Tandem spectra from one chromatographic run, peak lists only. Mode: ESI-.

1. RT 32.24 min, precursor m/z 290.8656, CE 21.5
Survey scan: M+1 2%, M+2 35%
164.8879 9
258.8757 100
290.8651 2

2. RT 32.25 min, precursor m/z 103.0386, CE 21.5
57.0331 100
59.0487 21
72.0904 7
103.0387 12

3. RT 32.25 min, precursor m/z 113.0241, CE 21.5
59.0487 2
68.9942 100

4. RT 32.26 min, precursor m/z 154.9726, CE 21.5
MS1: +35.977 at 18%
58.9899 13
60.9856 30
68.9942 20
111.0439 5
111.0802 3
112.9842 100
127.8272 2
154.9733 3

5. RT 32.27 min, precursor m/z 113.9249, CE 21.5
57.0328 4
59.0485 3
68.9942 100
69.9976 85
70.9205 10
113.9249 20

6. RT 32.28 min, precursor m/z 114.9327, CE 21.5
50.9767 4
59.0541 4
68.9942 79
87.0795 5
97.9298 8
99.9241 37
114.9327 100

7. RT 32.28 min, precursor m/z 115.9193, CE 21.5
99.9243 12
115.9193 100

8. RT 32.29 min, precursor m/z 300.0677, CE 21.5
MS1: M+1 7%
68.9942 8
108.0051 4
112.9842 100
187.9412 11
211.9392 13
231.9321 11
243.9289 7
254.9206 7
255.9291 25
263.8896 8
270.1806 5

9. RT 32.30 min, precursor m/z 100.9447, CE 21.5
77.9737 2
100.9446 100

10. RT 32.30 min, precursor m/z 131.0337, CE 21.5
67.9998 23
68.0180 22
85.0644 29
87.0436 100
99.9242 46
113.9249 88
131.0337 32

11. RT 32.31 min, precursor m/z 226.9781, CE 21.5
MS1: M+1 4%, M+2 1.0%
68.9942 8
112.9842 100

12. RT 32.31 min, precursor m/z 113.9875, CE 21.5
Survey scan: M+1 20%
57.0330 3
59.0488 4
68.9942 100
69.9976 90
97.9296 3
113.9878 20

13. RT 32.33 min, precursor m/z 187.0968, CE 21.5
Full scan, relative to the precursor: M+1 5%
99.9242 4
115.9197 3
116.9276 3
125.0958 41
126.0990 4
130.8324 3
142.8966 14
143.8977 19
158.8919 20
159.8931 26
187.0968 100

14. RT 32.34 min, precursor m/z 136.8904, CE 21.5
69.9317 30
93.0329 15
93.0442 11
93.1213 3
136.8905 100

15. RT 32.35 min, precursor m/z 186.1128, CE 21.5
115.9192 10
125.0959 63
128.9058 8
142.8971 28
158.8919 57
186.1124 100

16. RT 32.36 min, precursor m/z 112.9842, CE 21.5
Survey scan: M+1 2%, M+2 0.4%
68.9942 100
112.9842 9

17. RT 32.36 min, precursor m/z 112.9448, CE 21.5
59.0487 2
68.9942 100

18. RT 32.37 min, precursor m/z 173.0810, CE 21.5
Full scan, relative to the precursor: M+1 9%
59.0121 8
76.9575 6
78.9529 7
111.0802 37
112.9843 9
119.8973 4
129.8780 5
173.0809 100

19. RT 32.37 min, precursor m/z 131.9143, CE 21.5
61.9608 5
66.0023 4
69.9423 4
72.0305 4
99.9243 9
115.9194 100

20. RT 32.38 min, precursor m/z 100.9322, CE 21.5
51.9571 2
57.0328 2
100.9321 100

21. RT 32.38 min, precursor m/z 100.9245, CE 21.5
99.9245 31
100.9245 55
100.9321 100
100.9446 83

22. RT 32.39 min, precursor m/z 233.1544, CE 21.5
58.0341 2
75.9564 2
83.0491 2
99.9492 2
112.9841 9
135.0522 1
138.9987 32
157.8840 3
158.8930 3
159.8932 8
188.9413 6
200.9394 20
201.8795 2
201.9400 21
202.8782 2
233.1543 100

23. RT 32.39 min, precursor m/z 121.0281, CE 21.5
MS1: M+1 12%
50.9448 3
69.8786 8
69.8827 29
90.0059 2
121.0281 100

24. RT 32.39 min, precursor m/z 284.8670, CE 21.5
70.9165 8
112.9840 15
158.8895 12
252.8769 100
284.8669 5

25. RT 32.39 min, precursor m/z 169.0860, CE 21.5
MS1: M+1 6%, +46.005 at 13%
69.9335 6
71.0486 11
77.9953 5
97.0642 9
125.0594 12
125.0958 100
133.9028 6
134.8637 8
169.0866 34

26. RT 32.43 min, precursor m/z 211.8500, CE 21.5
118.9231 8
179.8584 100
180.8584 40
211.8488 17

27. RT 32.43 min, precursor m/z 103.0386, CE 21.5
57.0330 100
59.0486 28
103.0388 16

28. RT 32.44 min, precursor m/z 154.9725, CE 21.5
58.9899 11
60.9856 27
68.9942 19
70.9563 9
70.9603 4
111.0804 3
112.9842 100
154.9731 2

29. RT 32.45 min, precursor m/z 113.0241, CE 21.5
59.0487 2
68.9942 100

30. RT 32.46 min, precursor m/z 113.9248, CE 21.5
57.0329 4
59.0487 6
68.9942 100
69.9976 95
70.9183 5
70.9226 6
97.9299 3
113.9247 23

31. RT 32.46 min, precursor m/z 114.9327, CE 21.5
59.0367 4
68.9942 74
85.0578 4
97.9297 10
99.9243 38
114.9327 100

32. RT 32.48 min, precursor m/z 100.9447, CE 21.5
51.0532 2
51.9399 2
59.9869 2
100.9446 100

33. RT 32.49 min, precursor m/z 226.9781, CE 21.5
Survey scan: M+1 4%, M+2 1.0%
68.9942 8
112.9842 100

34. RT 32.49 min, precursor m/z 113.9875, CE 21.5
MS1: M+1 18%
57.0330 5
59.0486 4
68.9942 100
69.9976 88
97.9296 2
113.9875 21

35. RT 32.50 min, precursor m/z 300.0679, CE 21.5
68.9944 5
76.0435 4
112.9842 100
187.9410 12
190.2283 4
211.9389 12
231.9316 15
243.9291 8
255.9285 30
263.8889 6

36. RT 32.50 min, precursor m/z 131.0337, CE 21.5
85.0644 29
87.0436 100
99.9245 47
102.9105 18
113.1292 21
113.9247 58
131.0335 25

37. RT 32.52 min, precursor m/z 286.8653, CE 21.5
112.9842 5
160.8878 7
188.8819 2
254.8752 100
255.8754 3
286.8652 4

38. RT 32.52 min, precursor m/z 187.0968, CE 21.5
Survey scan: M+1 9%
99.9243 4
107.9283 3
125.0958 46
142.8969 16
143.8980 19
158.8917 21
159.8928 30
187.0969 100

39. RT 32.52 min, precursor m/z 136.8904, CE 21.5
71.0470 13
93.0331 12
93.0442 13
136.8904 100

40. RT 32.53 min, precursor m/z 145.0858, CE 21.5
83.0486 9
99.9240 3
100.9322 36
101.0592 8
101.9323 5
115.9193 100
116.9195 10
116.9269 4
145.0854 6

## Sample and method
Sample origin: Solanum lycopersicum
Mass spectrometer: Thermo Q Exactive Plus Orbitrap
Study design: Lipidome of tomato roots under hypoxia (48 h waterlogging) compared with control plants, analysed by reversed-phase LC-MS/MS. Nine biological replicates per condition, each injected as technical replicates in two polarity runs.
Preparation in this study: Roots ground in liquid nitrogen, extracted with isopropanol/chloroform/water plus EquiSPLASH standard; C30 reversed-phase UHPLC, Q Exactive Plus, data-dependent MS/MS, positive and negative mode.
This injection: material: roots; method: C30 reversed phase, negative mode; strain: Moneymaker; treatment: control (no waterlogging); extract: isopropanol/chloroform/methanol lipid extraction
Title: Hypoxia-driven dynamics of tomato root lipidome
